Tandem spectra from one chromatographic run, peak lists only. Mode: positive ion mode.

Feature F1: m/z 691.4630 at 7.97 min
691.463, 999
337.105, 46
689.495, 29
689.429, 28
633.456, 19
688.451, 19
689.930, 9
365.138, 9
338.112, 8
306.282, 7
687.936, 7
411.365, 7
634.464, 7
450.308, 6
319.221, 6
412.361, 5

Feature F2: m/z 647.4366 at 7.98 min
647.438, 999
337.106, 343
645.453, 45
338.112, 44
645.413, 32
411.368, 28
644.440, 23
589.435, 20
306.281, 20
365.139, 9
412.367, 9
645.900, 8

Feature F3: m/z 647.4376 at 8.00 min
647.437, 999
337.107, 353
338.110, 56
645.412, 34
306.282, 25
644.450, 25
589.427, 23
337.043, 10
643.919, 9
590.435, 9

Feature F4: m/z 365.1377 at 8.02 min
365.137, 999
337.207, 587
363.375, 386
319.197, 137
338.211, 110
355.218, 76
98.977, 52
243.099, 51
105.034, 44
339.224, 36
363.184, 33
320.199, 31
163.074, 29
308.294, 27

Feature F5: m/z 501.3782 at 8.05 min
501.378, 999
499.355, 17
339.226, 10
499.305, 9
498.281, 7

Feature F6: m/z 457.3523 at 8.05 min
457.352, 999
455.354, 112
421.349, 39
437.340, 16
439.356, 16
422.350, 14
337.206, 6
193.160, 5

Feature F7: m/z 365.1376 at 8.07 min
365.137, 999
337.208, 448
363.376, 400
319.195, 126
338.209, 72
243.101, 54
355.213, 54
363.220, 35
105.036, 25
339.219, 24

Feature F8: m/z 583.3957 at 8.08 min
583.396, 999
581.393, 12
580.388, 9
580.884, 8
186.149, 8
267.155, 7
117.092, 7
313.198, 6
337.207, 5
175.133, 5

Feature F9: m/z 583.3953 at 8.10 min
583.396, 999
581.390, 11
580.384, 11
580.886, 7
267.157, 7
117.091, 6
447.295, 6
175.137, 5

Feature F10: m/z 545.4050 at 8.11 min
545.404, 999
337.103, 51
543.390, 36
543.332, 33
119.087, 18
233.081, 12
542.365, 10
357.228, 8

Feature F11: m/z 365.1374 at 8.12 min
365.137, 999
363.374, 343
243.102, 113
337.206, 71
319.194, 56
163.075, 41
105.035, 37

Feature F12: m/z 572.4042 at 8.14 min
569.398, 999
569.872, 534
337.104, 502
570.404, 501
447.296, 431
175.134, 417
331.210, 415
505.332, 415
117.093, 382
563.378, 363
261.112, 304
233.174, 225
389.257, 218
313.199, 208
368.352, 184
369.356, 182
371.241, 179
506.338, 179
572.396, 151
365.134, 131
255.157, 129
487.322, 128
81.073, 127
569.315, 123
262.111, 112
123.117, 110
329.193, 108
338.110, 106
564.373, 104
133.091, 100
429.282, 95
81.032, 94

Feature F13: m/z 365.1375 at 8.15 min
365.138, 999
363.375, 212
337.205, 80
243.099, 67
163.077, 42
363.216, 34

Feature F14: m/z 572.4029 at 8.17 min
569.398, 999
337.106, 439
570.405, 426
447.293, 313
261.110, 271
569.879, 244
369.356, 193
389.252, 184
368.352, 166
175.134, 162
117.092, 156
331.211, 146
563.372, 145
505.337, 134
365.131, 124
487.325, 114
313.192, 99
370.361, 94
390.262, 94
273.169, 91
157.124, 87
429.279, 87
569.283, 85
517.247, 79
371.237, 74
119.087, 72
448.283, 70

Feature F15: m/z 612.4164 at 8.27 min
612.416, 999
609.410, 24
609.912, 19
609.346, 17
610.411, 17
269.141, 13
315.100, 13
561.246, 13
609.846, 11
117.093, 10
317.171, 10
609.473, 8
337.111, 7
259.036, 6
575.344, 6
331.214, 5
485.354, 5
233.087, 5

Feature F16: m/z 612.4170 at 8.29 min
612.416, 999
609.405, 21
315.096, 11
609.915, 10
117.091, 10
269.137, 9
317.174, 8
610.415, 8
609.328, 7
179.067, 5

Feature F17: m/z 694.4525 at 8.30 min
694.451, 999
691.497, 767
692.502, 435
337.105, 79
177.114, 34
166.092, 27

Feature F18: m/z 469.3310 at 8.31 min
187.037, 999
469.332, 230
467.353, 135
188.041, 110
401.302, 46
205.049, 33
466.299, 31
467.263, 31
466.336, 29
337.112, 28
81.071, 25
466.395, 25

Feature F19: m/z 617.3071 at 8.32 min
617.309, 999
613.920, 546
540.005, 440
315.098, 407
614.424, 290
269.137, 255
477.988, 202
615.453, 197
613.418, 161
389.172, 146
561.245, 131
558.017, 127
275.029, 107
179.069, 104
475.994, 98
259.035, 96
316.102, 87
331.092, 87
455.986, 73
543.230, 66
177.029, 65
487.169, 64
333.106, 62
413.976, 60
393.971, 60
415.976, 56
317.170, 56
167.069, 51
614.923, 49
515.239, 48
351.962, 46
562.250, 44
390.171, 36
612.917, 35
351.145, 34
331.957, 30

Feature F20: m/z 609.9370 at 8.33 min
607.442, 999
117.091, 988
175.135, 717
608.411, 645
607.386, 626
563.378, 472
607.340, 432
389.256, 402
255.160, 392
505.330, 392
180.988, 338
331.210, 320
606.896, 304
606.442, 298
313.199, 285
447.289, 285
157.106, 266
606.484, 264
337.104, 240
487.318, 237

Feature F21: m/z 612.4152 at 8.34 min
612.416, 999
609.411, 11
117.093, 9
609.349, 8
447.290, 7
317.175, 7
609.907, 7
331.214, 6
269.138, 6
315.097, 6
505.336, 6
175.136, 5
610.407, 5
313.201, 5
337.102, 5

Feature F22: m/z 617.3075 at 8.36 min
617.307, 999
613.919, 888
540.009, 636
614.421, 396
315.098, 342
615.454, 295
477.991, 219
613.419, 214
269.137, 210
558.017, 192
475.996, 163
259.036, 146
389.173, 143
179.069, 130
393.971, 130
413.978, 118
415.974, 92
317.174, 89
543.230, 83
455.984, 82
331.956, 80
561.244, 70
612.918, 68
331.092, 66
275.030, 62
316.100, 61
337.106, 53
457.985, 50
333.104, 49
487.174, 48
177.029, 46
597.451, 45
515.235, 44
351.957, 37
614.908, 35
269.939, 34

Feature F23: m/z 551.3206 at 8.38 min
551.321, 999
549.307, 117
449.250, 108
477.249, 85
495.256, 54
451.269, 54
549.367, 37
549.415, 29
331.216, 28
548.387, 23
478.247, 23
450.257, 20
519.302, 20
493.240, 19
421.184, 15
548.329, 13
156.139, 13
496.256, 12
338.111, 11
81.070, 10
547.861, 10
548.456, 10
452.278, 9
494.242, 9
393.194, 9
477.188, 9
391.172, 8
332.211, 8

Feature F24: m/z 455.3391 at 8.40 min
455.336, 999
453.337, 175
452.321, 153
437.337, 73
438.340, 66
397.327, 56
175.111, 53

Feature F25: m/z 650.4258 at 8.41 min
337.105, 999
338.110, 176
648.427, 155
650.425, 67
647.468, 65
309.280, 59
612.421, 37
612.916, 24

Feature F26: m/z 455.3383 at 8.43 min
455.336, 999
85.030, 72
453.337, 71
438.338, 51
437.344, 41
439.346, 35
452.313, 32
107.089, 26
397.330, 25
135.118, 24

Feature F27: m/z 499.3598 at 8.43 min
499.362, 999
497.353, 107
496.576, 78
497.283, 70
496.341, 35
158.963, 34
90.976, 27
226.949, 23
497.450, 21

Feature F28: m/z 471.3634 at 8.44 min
471.365, 999
187.038, 181
469.333, 109
307.111, 39
409.306, 32

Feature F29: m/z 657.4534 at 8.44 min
657.455, 999
655.435, 67
655.494, 29
613.427, 23
654.370, 20
655.922, 17
654.750, 15
655.345, 15
654.432, 15
655.089, 14
338.113, 11
653.881, 11

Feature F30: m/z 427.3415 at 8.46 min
427.341, 999
120.081, 315
166.090, 110
135.117, 74
142.122, 51
90.978, 38
425.312, 37

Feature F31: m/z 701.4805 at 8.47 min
701.482, 999
699.454, 58
306.280, 36
698.429, 33
327.230, 13
625.353, 13
699.956, 13
310.280, 13
697.955, 12
699.087, 11
365.137, 10
699.886, 10

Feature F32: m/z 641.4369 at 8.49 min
641.436, 999
337.105, 28
325.198, 27
639.435, 20
638.403, 14
117.092, 13
638.923, 12
338.112, 8
175.135, 7
505.327, 6
638.507, 6
339.218, 5
635.086, 5
353.150, 5

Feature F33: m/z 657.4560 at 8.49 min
657.455, 999
655.423, 45
654.452, 28
654.746, 26
654.385, 19
581.333, 17
177.111, 15
333.172, 14
613.425, 14
655.078, 12

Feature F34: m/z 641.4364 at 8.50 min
641.436, 999
325.197, 16
639.418, 15
117.091, 11
337.104, 10
638.441, 10
639.872, 6

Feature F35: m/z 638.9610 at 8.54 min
337.107, 999
637.443, 954
635.486, 948
325.200, 813
175.133, 770
117.092, 731
447.293, 686
636.413, 653
636.491, 544
635.416, 522
637.362, 495
389.248, 411
563.374, 395
505.336, 356
305.154, 338
313.200, 336
635.746, 330
621.422, 321
115.075, 305
233.177, 299
157.104, 295
186.128, 266

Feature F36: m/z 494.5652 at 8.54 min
494.567, 999
474.374, 46
492.387, 34
492.340, 26
491.340, 22
149.060, 21
451.313, 18
491.461, 16
158.967, 16
226.952, 15
270.317, 15

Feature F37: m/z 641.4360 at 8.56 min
641.436, 999
117.091, 8
571.393, 7
175.135, 5

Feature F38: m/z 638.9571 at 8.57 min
571.400, 999
637.440, 553
337.104, 460
389.250, 439
325.201, 431
117.092, 430
572.396, 428
635.422, 425
175.130, 423
635.495, 410
563.380, 409
636.413, 342
505.335, 317
636.488, 316
371.243, 315
637.379, 287
157.103, 285
621.415, 285
233.174, 281
447.294, 274
635.743, 258
636.059, 237
186.127, 233
331.208, 218
313.201, 212

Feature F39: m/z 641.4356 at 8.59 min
641.436, 999
571.399, 17
639.420, 8
325.200, 8
389.251, 7
505.336, 7
572.398, 7
447.290, 6
117.091, 6
337.104, 6
639.379, 6

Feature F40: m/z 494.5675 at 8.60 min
494.567, 999
491.359, 26
339.224, 25
491.463, 21
492.418, 18
423.350, 18
133.103, 16
270.320, 14
226.955, 14
151.077, 13

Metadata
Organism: Homo sapiens
Instrument: impact
Study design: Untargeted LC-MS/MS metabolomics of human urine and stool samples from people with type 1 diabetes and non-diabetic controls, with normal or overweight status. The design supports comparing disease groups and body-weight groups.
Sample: material: Stool; method: C18 RP-UHPLC, positive mode, Bruker Maxis Impact
Data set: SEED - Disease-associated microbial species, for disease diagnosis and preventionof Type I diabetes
